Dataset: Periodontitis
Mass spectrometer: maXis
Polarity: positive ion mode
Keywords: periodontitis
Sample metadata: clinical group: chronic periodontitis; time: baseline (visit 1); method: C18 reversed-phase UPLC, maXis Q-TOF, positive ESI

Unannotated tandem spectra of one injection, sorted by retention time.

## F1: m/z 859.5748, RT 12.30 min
strong (>30%): 859.579
medium (5-30%): 276.044 347.095 470.327 495.308 535.465 697.542 723.503 724.512 725.506
weak (<5%): 857.648

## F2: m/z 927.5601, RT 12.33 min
strong (>30%): 859.577 860.576
medium (5-30%): 158.968 226.959 652.214 657.342 723.506 859.699 861.587 862.595 881.547 924.592 925.596
weak (<5%): 847.654 923.677

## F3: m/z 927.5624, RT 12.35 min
strong (>30%): 859.576 860.578
medium (5-30%): 158.966 243.086 311.291 347.095 348.099 568.728 657.338 697.506 724.528 859.697 861.574 862.377 862.596 881.560 889.349 925.610

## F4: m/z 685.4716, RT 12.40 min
strong (>30%): 413.237 655.462 685.472
medium (5-30%): 119.999 124.030 287.195 288.202 298.213 381.252 414.230 443.250 444.244 540.422 547.409 547.467 602.494 656.471 682.486

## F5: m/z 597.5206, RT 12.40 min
strong (>30%): 115.084 597.520
medium (5-30%): 109.098 116.070 116.088 141.071 209.190 240.913 302.887 323.281 324.250 333.280 341.283 342.260 579.495 594.502 595.483
weak (<5%): 340.349

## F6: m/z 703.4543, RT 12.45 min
strong (>30%): 703.453
weak (<5%): 135.085 158.961 184.074 186.083 226.955 322.863 389.167 397.730 419.174 430.841 550.257 569.368 699.469 699.513 700.830 701.415 701.576

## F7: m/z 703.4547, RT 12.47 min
strong (>30%): 703.455
weak (<5%): 107.083 119.086 120.089 158.968 184.073 226.951 362.874 447.305 500.801 569.381 569.448 570.410 642.076 669.966 694.451 699.484 701.504

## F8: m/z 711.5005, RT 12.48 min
strong (>30%): 711.497
medium (5-30%): 203.051 390.852 470.293 483.295 647.554 677.425 709.477
weak (<5%): 120.966 569.466 572.501 669.214

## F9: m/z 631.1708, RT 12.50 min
strong (>30%): 631.169
medium (5-30%): 137.069 158.970 226.949 362.922 430.908 519.450
weak (<5%): 116.052 374.280 382.831 400.832 446.803 454.786 474.807 496.340 498.889 615.524 628.406

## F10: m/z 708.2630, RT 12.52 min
strong (>30%): 651.205 667.235 668.239 669.230 708.262
medium (5-30%): 299.023 301.024 335.064 383.083 415.114 433.118 479.075 611.173 652.210 653.201 654.210 670.236 671.219

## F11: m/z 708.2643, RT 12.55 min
strong (>30%): 667.236 668.236 669.232
medium (5-30%): 299.024 433.121 651.204 652.208 653.202 667.736 668.736 669.732 670.232 671.216 708.261
weak (<5%): 333.069 611.172 654.205

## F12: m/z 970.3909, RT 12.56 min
strong (>30%): 667.232 667.737 668.234 668.735 970.392
medium (5-30%): 304.300 669.232 669.722 670.102 670.234 673.091 676.248 677.249 677.734 727.387 895.791 966.627
weak (<5%): 667.564

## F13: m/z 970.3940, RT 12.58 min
strong (>30%): 667.235 667.737 668.235 668.734 669.235 970.390
medium (5-30%): 669.736 670.235
weak (<5%): 670.737 677.244 678.242

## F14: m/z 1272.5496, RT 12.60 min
strong (>30%): 667.235 668.236 1272.540
medium (5-30%): 496.432 667.744 668.739 668.786 669.234 750.519 927.593 1119.032 1270.607

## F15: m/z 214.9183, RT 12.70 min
strong (>30%): 112.922 140.917 158.926 214.918
medium (5-30%): 125.987 130.934 155.921 160.935 162.920 164.925 173.931 176.938 183.940 186.921 191.940 194.950 200.946 204.936

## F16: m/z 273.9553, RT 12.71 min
strong (>30%): 140.915 158.928 214.918 232.928 250.937
medium (5-30%): 130.933 170.931 176.895 176.937 186.923 188.908 204.930 235.935 236.932 239.936 250.908 254.925 273.953

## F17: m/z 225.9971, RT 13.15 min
strong (>30%): 138.964 156.975 174.986 184.969
medium (5-30%): 104.957 117.952 120.953 136.947 145.931 148.949 166.936 166.959 167.972 182.904 186.954 191.941 200.947 207.984

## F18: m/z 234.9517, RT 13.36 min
strong (>30%): 191.939 198.928 216.942 234.951
medium (5-30%): 134.941 152.954 158.929 174.985 178.919 182.935 192.960 193.948 194.909 195.920 200.946 212.963 213.927 214.942

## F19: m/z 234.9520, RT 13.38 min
strong (>30%): 198.930 216.940 234.952
medium (5-30%): 140.916 150.963 152.955 155.922 158.926 164.927 170.961 173.930 180.923 182.936 191.937 200.946 208.928 213.935 221.922
